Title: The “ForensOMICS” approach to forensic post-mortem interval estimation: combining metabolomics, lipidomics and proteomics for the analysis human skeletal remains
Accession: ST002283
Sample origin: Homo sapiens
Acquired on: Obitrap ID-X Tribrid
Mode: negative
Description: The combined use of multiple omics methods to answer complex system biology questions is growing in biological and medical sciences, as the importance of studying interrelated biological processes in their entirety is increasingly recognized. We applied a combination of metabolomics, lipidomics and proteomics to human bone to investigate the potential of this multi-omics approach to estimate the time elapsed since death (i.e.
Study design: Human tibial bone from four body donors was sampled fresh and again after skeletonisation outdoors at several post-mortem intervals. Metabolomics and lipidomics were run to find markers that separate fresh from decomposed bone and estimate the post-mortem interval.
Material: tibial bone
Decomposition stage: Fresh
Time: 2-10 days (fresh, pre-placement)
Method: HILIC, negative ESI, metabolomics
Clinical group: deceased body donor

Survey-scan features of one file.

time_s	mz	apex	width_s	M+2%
254	641.461	1.1e5	11	-
255	871.180	7.3e4	6	-
255	873.179	4.5e4	7	-
255	778.511	3.2e4	5	-
256	642.464	5.2e4	11	-
257	845.503	4.0e4	5	-
257	619.307	3.5e4	12	-
257	793.581	1.4e5	14	-
258	658.451	5.0e4	14	-
259	717.516	9.5e4	6	-
259	794.584	7.4e4	12	-
259	446.261	3.8e4	20	-
260	1019.699	7.8e4	16	-
260	778.589	7.8e4	27	-
261	553.329	3.1e4	12	-
262	781.453	5.2e4	12	-
262	625.466	4.3e4	15	-
263	657.448	6.9e4	11	-
263	507.367	5.5e4	6	-
264	1003.704	5.2e4	25	-
265	777.585	1.5e5	29	-
266	670.495	3.5e4	12	-
266	459.325	9.3e4	6	-
266	771.559	3.2e4	19	-
268	652.485	4.6e4	17	-
268	729.549	3.3e4	24	-
269	775.570	6.7e4	15	-
269	686.481	3.3e4	9	-
269	684.466	9.4e4	23	-
269	556.878	3.2e4	14	-
270	651.481	9.8e4	19	-
270	804.604	9.8e4	24	-
270	669.490	8.3e4	15	-
270	1004.707	3.3e4	23	-
272	683.463	1.4e5	15	-
272	807.469	1.0e5	16	-
273	685.467	4.7e4	22	-
273	656.882	4.3e4	153	-
274	696.510	1.0e5	13	-
274	1153.716	5.3e4	7	39
274	887.646	3.2e4	18	-
275	583.375	3.2e4	7	33
275	765.583	2.9e4	14	-
276	801.585	6.6e4	13	-
276	712.496	5.6e4	16	-
276	1135.703	3.8e4	8	-
278	573.317	3.5e4	6	-
279	522.320	1.0e5	6	-
279	755.565	6.7e4	27	-
279	495.301	4.4e4	5	37
281	791.473	5.9e4	17	27
282	705.516	1.0e5	7	-
282	779.553	5.5e4	8	-
283	756.568	4.0e4	26	-
284	780.604	8.1e4	15	-
284	706.519	4.0e4	6	35
285	763.560	1.4e5	11	-
285	588.836	4.4e4	105	-
285	461.304	3.6e4	6	-
285	1001.687	3.1e4	28	-
286	1119.708	3.5e4	7	-
286	1165.716	3.3e4	6	-
287	779.601	1.3e5	13	-
288	871.650	4.6e4	10	-
288	675.481	3.8e4	8	-
288	692.472	4.3e4	8	-
290	761.544	4.1e4	8	-
290	789.142	3.3e4	6	-
292	524.357	7.5e4	6	-
292	765.582	4.2e4	14	-
292	621.344	5.2e4	7	-
292	432.359	3.6e4	6	-
293	497.338	5.8e4	7	55
294	735.527	4.4e4	7	-
295	505.330	6.3e4	5	-
296	791.601	4.5e4	14	-
299	643.476	3.7e4	14	-
299	823.618	3.3e4	9	-
300	578.866	4.2e4	64	-
301	821.611	1.5e5	10	-
301	980.707	3.5e4	14	-
302	553.329	3.2e4	37	-
302	789.462	3.2e4	7	-
302	1037.707	3.1e4	22	-
303	1021.713	7.3e4	37	-
303	609.449	4.3e4	6	-
303	412.121	1.0e5	105	-
303	761.542	7.2e4	6	-
303	692.471	5.2e4	7	-
303	637.339	4.9e4	6	-
304	540.352	6.5e4	5	-
304	513.333	6.1e4	6	28
304	675.481	4.7e4	8	-
306	996.699	3.7e4	23	-
308	777.585	9.1e4	15	-
310	889.661	4.5e4	8	28
310	981.717	3.6e4	11	-
310	778.588	4.5e4	15	-
311	916.223	3.8e4	4	53
311	991.188	1.5e5	6	-
311	945.198	9.0e4	5	-
311	946.199	8.9e4	4	42
311	1005.719	8.8e4	26	-
313	1007.732	5.0e4	16	-
314	1006.723	5.6e4	25	-
314	878.581	3.0e4	7	-
316	505.330	1.0e5	6	10
316	495.301	4.8e4	5	-
317	459.325	1.4e5	6	-
317	991.479	4.7e4	8	-
317	777.490	3.7e4	6	-
317	923.493	9.5e4	6	-
317	771.496	5.0e4	5	-
317	1059.467	4.3e4	5	-
318	709.503	5.3e4	5	-
318	659.507	5.5e4	6	-
318	873.666	3.2e4	9	-
319	917.475	3.5e4	6	-
320	803.601	7.3e4	16	-
321	659.463	1.3e5	12	-
321	1179.731	1.1e5	6	24
321	783.469	7.8e4	10	24
321	621.434	6.7e4	5	-
323	661.462	4.9e4	12	-
325	1189.750	5.3e4	6	-
325	401.923	3.5e4	28	-
326	993.680	3.8e4	73	-
327	881.521	1.4e5	6	-
327	949.507	9.0e4	6	-
327	735.520	6.6e4	6	26
327	1017.495	5.9e4	6	-
327	1192.768	5.2e4	7	-
327	734.519	4.8e4	6	-
327	797.511	3.6e4	6	-
327	803.505	3.2e4	6	-
327	1085.482	3.2e4	7	-
327	763.494	7.0e4	13	-
328	1191.764	6.4e4	7	-
328	781.572	3.2e4	8	-
330	479.372	1.0e5	6	-
330	643.468	6.8e4	6	32
330	975.672	3.9e4	23	-
330	767.474	3.1e4	6	-
331	789.585	9.9e4	7	-
331	446.374	9.1e4	5	-
331	749.544	4.3e4	6	-
331	683.311	2.9e4	13	-
333	773.529	3.1e4	7	-
335	1001.688	7.1e4	21	-
335	753.547	3.2e4	8	-
335	1018.681	3.1e4	19	-
335	793.489	1.0e5	8	22
337	442.892	6.4e4	210	-
338	526.445	1.2e5	6	-
338	513.333	1.0e5	6	37
338	510.879	5.6e4	210	-
338	650.865	5.6e4	55	-
338	637.339	4.8e4	6	-
338	599.465	3.2e4	7	-
338	540.352	8.0e4	6	-
338	543.436	6.3e4	6	-
338	516.417	4.9e4	6	-
338	640.422	4.6e4	7	-
339	431.351	3.5e4	7	-
339	651.481	3.0e4	19	-
341	705.527	3.1e4	7	-
341	853.600	3.2e4	25	-
342	1019.697	6.1e4	66	-
342	816.604	4.7e4	12	-
343	677.497	1.0e5	13	-
343	789.537	3.2e4	6	-
344	815.601	8.5e4	13	-
344	791.474	4.4e4	9	-
345	667.469	6.8e4	7	-
345	678.500	4.2e4	12	-
345	552.461	1.5e5	6	10
345	694.487	1.1e5	8	-
345	409.309	9.2e4	6	-
345	569.451	7.5e4	7	-
345	718.853	4.0e4	53	-
346	666.438	5.0e4	7	-
346	703.512	4.2e4	17	-
347	542.432	7.6e4	7	-
348	731.329	5.4e4	56	-
348	841.615	7.7e4	7	25
348	1020.700	4.7e4	28	-
348	779.564	3.9e4	6	-
349	778.589	4.2e4	11	-
349	781.576	3.8e4	7	-
350	765.578	9.2e4	14	-
351	789.585	1.1e5	7	-
352	790.588	5.8e4	8	-
352	805.579	4.8e4	8	-
352	785.511	3.9e4	5	-
352	1073.483	3.8e4	6	-
353	937.508	7.6e4	6	-
353	999.478	3.7e4	6	-
353	985.692	3.0e4	35	-
354	885.546	1.5e5	6	22
354	869.521	1.2e5	6	14
354	757.417	5.3e4	6	-
354	673.520	4.7e4	7	-
354	1005.495	4.6e4	6	-
354	723.519	4.3e4	6	51
354	651.480	3.8e4	8	-
355	815.601	1.3e5	14	-
355	668.472	4.7e4	13	-
355	655.512	4.4e4	6	-
355	660.431	4.3e4	5	-
355	931.491	3.0e4	5	-
355	745.547	1.2e5	7	-
358	639.481	4.2e4	4	-
358	826.558	3.0e4	5	-
358	677.497	1.3e5	8	-
358	729.528	6.7e4	7	-
358	1013.700	3.7e4	29	-
358	658.288	3.0e4	15	-
359	694.487	1.0e5	8	-
359	791.473	6.1e4	8	24
359	997.711	1.1e5	30	-
359	1024.732	1.1e5	17	-
359	730.327	7.9e4	29	-
359	667.468	7.7e4	8	-
359	747.562	6.8e4	5	-
359	807.594	4.8e4	13	-
359	727.387	4.6e4	61	-
360	981.718	1.3e5	29	-
360	455.248	9.6e4	176	-
360	681.528	7.9e4	9	-
360	560.347	7.3e4	72	-
360	370.242	3.3e4	89	-
360	795.593	3.2e4	28	-
360	1014.707	3.1e4	19	-
361	576.861	3.7e4	31	-
361	446.904	1.2e5	225	-
362	759.563	9.5e4	8	-
362	611.465	6.3e4	6	-
362	804.604	5.4e4	14	-
362	718.536	3.0e4	6	-
363	1075.722	3.2e4	21	-
363	967.518	3.0e4	7	-
364	899.532	6.3e4	6	-
365	831.545	1.2e5	6	-
365	588.474	9.0e4	6	27
365	615.493	7.2e4	7	-
365	861.546	5.1e4	6	-
365	834.614	4.3e4	6	-
365	774.375	3.9e4	6	-
365	797.397	2.9e4	28	-
365	841.616	1.3e5	6	16
365	982.722	8.2e4	27	-
365	712.479	6.2e4	4	-
365	922.607	5.9e4	6	-
365	780.604	5.1e4	14	-
365	1136.651	5.1e4	6	-
365	823.625	3.9e4	6	-
365	751.570	3.5e4	10	-
366	994.682	3.2e4	79	-
368	779.600	1.2e5	12	-
368	1019.216	9.5e4	6	79
368	829.614	6.1e4	6	-
368	991.242	3.5e4	6	56
369	661.479	4.0e4	8	-
369	972.218	9.1e4	6	-
369	947.197	3.7e4	5	-
369	990.241	3.5e4	6	-
370	777.586	8.3e4	11	-
370	688.498	4.9e4	21	-
372	991.740	1.1e5	25	-
372	557.451	3.9e4	6	-
372	744.552	3.2e4	8	-
373	530.432	5.4e4	6	39
373	504.863	4.0e4	27	-
373	723.539	3.6e4	9	-
373	718.537	3.3e4	6	-
373	1011.687	3.0e4	31	-
373	540.461	1.0e5	5	-
373	714.514	6.2e4	10	-
373	606.322	4.3e4	13	-
373	703.513	3.0e4	8	-
374	979.702	9.4e4	37	-
374	687.494	7.0e4	11	-
374	665.497	5.8e4	7	-
374	844.413	5.1e4	29	-
374	650.366	4.2e4	18	-
374	875.621	3.6e4	27	-
374	732.328	3.3e4	6	-
374	995.697	8.9e4	28	-
374	582.878	8.4e4	65	-
374	726.384	7.9e4	69	-
374	482.331	6.3e4	63	-
374	992.744	6.3e4	24	-
374	789.585	5.0e4	7	-
374	966.728	4.7e4	24	-
374	873.606	3.6e4	15	-
374	572.850	3.4e4	28	-
374	811.499	3.3e4	6	-
374	607.325	3.2e4	8	-
374	1012.689	3.0e4	27	-
374	971.683	3.0e4	7	-
375	772.374	1.3e5	65	-
375	807.629	9.2e4	11	-
375	483.326	8.0e4	58	-
375	947.677	4.1e4	13	-
375	755.350	3.3e4	26	-
375	877.550	3.2e4	50	-
375	705.528	3.2e4	14	-
375	411.268	3.0e4	42	-
375	656.516	3.0e4	8	-
375	570.471	3.3e4	5	-
377	445.258	1.2e5	173	-
377	514.891	1.1e5	178	-
377	808.634	4.6e4	8	-
377	907.647	4.0e4	7	-
377	534.282	3.4e4	31	-
377	845.414	3.2e4	28	-
377	1021.714	1.3e5	31	-
377	655.513	6.8e4	8	-
377	735.563	6.6e4	6	-
377	723.587	5.7e4	12	-
377	684.337	5.5e4	16	-
377	821.575	4.1e4	11	-
377	368.888	3.8e4	16	-
378	691.511	7.9e4	5	-
378	696.568	8.5e4	12	37
378	440.887	3.9e4	24	-
378	820.573	3.8e4	8	-
378	973.693	3.7e4	9	-
379	980.706	7.0e4	23	-
379	605.334	5.6e4	15	-
380	517.297	6.2e4	72	-
380	439.282	6.2e4	63	50
380	786.526	5.3e4	8	-
380	436.875	4.3e4	20	-
380	692.514	3.6e4	6	-
380	374.905	6.0e4	65	-
380	720.408	3.6e4	18	-
380	831.629	3.5e4	11	-
380	644.848	3.3e4	17	-
381	803.601	1.3e5	8	-
381	693.529	3.8e4	10	-
381	855.616	3.5e4	15	-
381	861.642	3.5e4	6	-
381	648.368	8.1e4	62	-
381	508.874	4.5e4	18	-
381	1029.718	3.4e4	26	-
381	860.601	3.4e4	4	-
382	974.599	1.5e5	4	13
382	896.583	4.7e4	4	-
382	1042.586	4.3e4	4	-
382	1110.574	3.1e4	2	-
383	837.555	3.3e4	7	-
383	586.459	3.5e4	4	-
383	456.250	2.9e4	51	-
384	1019.511	1.3e5	5	-
384	829.616	1.1e5	7	-
384	596.487	8.2e4	5	-
384	566.476	4.6e4	8	-
384	750.527	4.1e4	5	-
384	1149.469	3.9e4	3	-
384	1009.481	3.7e4	4	-
384	957.479	3.1e4	11	-
384	1155.487	3.0e4	2	-
384	600.373	7.9e4	36	-
384	511.174	7.8e4	23	-
384	849.605	7.6e4	25	-
384	536.197	5.1e4	20	-
385	660.398	1.0e5	95	-
385	873.508	1.0e5	10	51
385	889.493	6.4e4	10	-
385	1014.497	5.5e4	10	-
385	929.528	3.8e4	8	-
385	943.495	3.4e4	10	-
385	942.499	3.4e4	11	-
385	899.510	3.2e4	9	-
385	946.510	9.3e4	9	-
385	583.213	3.8e4	15	-
385	839.621	3.3e4	25	-
385	741.540	3.1e4	8	-
386	707.544	1.5e5	6	17
386	885.543	1.3e5	9	-
386	818.559	1.1e5	7	-
386	1003.703	8.6e4	48	-
386	747.307	6.6e4	5	-
386	439.352	5.5e4	13	-
386	868.518	5.1e4	9	-
386	625.259	3.9e4	17	-
386	748.309	3.0e4	4	-
386	748.800	3.0e4	3	-
387	831.524	7.0e4	7	-
387	1079.836	6.6e4	5	-
387	823.589	5.3e4	13	-
387	601.376	4.0e4	10	-
387	786.574	3.5e4	7	-
387	765.576	1.1e5	10	-
387	754.390	7.7e4	6	-
387	742.810	6.9e4	6	-
387	787.573	5.3e4	6	-
387	895.492	4.7e4	7	-
388	833.611	9.7e4	7	-
